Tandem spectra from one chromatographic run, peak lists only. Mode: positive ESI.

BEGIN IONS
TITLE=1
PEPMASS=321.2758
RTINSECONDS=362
127.0736 57
139.0722 51
209.1512 999
210.1538 150
321.2776 103
END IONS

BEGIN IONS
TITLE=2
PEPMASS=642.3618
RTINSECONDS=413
188.0901 73
220.0366 115
286.0719 43
339.2889 999
340.2924 231
END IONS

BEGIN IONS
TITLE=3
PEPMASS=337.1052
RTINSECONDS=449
167.0236 57
227.0823 999
228.0820 79
283.1450 538
337.1042 122
END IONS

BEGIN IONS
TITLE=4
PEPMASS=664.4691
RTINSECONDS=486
184.0715 251
558.0171 44
622.0281 517
623.0262 70
662.4323 51
664.4695 999
END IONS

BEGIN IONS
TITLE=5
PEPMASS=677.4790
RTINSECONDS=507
133.0885 12
184.0722 82
677.4816 999
END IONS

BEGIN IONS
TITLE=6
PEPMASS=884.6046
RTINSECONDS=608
184.0712 30
188.0918 27
305.9877 27
361.2812 22
581.4692 24
881.7631 52
882.7624 43
884.6076 999
END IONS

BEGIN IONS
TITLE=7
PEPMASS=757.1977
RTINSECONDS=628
117.0917 178
157.1220 96
175.1369 138
184.0737 999
186.1238 90
233.1719 114
335.2578 217
371.2377 86
380.2498 101
389.2536 162
409.2709 200
409.7703 85
429.2815 89
438.2867 321
438.7905 160
447.2912 254
467.3087 293
467.8113 130
496.3318 210
496.8373 100
505.3322 136
525.3511 149
525.8486 140
554.3747 91
563.3757 98
617.5107 136
618.5121 93
621.4163 146
END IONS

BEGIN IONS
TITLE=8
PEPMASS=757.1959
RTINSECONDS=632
117.0899 204
157.1029 127
175.1318 135
184.0731 999
186.1239 139
233.1764 121
291.2164 113
335.2598 202
380.2466 329
389.2513 211
409.2657 355
409.7743 179
438.2878 271
438.7941 180
447.2984 250
467.3123 241
467.8056 210
496.3288 262
496.8313 184
505.3326 150
506.3372 127
525.3503 244
525.8524 134
554.3709 198
563.3813 147
583.3892 147
679.4617 204
737.4978 112
END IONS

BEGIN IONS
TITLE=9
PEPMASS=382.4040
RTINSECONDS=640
130.1222 218
382.4057 999
END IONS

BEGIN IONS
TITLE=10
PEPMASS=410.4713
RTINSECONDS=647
186.2198 40
408.4187 101
410.4723 999
END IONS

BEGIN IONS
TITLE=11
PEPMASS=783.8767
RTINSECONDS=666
184.0752 44
215.1455 39
244.1745 27
247.8308 66
371.2423 45
389.2486 27
409.2693 35
409.7820 36
437.2883 31
438.2809 74
438.7848 28
447.2925 38
467.3118 54
467.8179 37
496.3266 61
496.8358 83
505.3356 36
525.3555 64
525.8569 61
554.3710 48
554.8625 38
583.3918 66
583.8992 33
621.4126 33
641.4412 26
679.4528 43
737.4970 31
783.8734 999
END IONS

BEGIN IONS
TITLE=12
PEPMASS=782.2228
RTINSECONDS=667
117.0887 472
157.1269 276
175.1333 406
184.0735 433
186.1265 406
313.1982 263
371.2374 254
380.2482 515
389.2505 288
409.2680 911
438.2873 699
438.7884 336
467.3116 342
496.3217 551
525.3478 569
525.8515 351
554.3684 999
554.8772 279
563.3745 490
583.3872 693
621.4240 442
622.4197 333
679.4655 375
737.5156 615
780.5165 348
END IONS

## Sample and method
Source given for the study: food metagenome
MS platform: maXis
Extract: ethanol
Setting: food
Material: ribeye
Method: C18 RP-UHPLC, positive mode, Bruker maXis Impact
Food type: Beef_steaks_and_meat_raw
Study: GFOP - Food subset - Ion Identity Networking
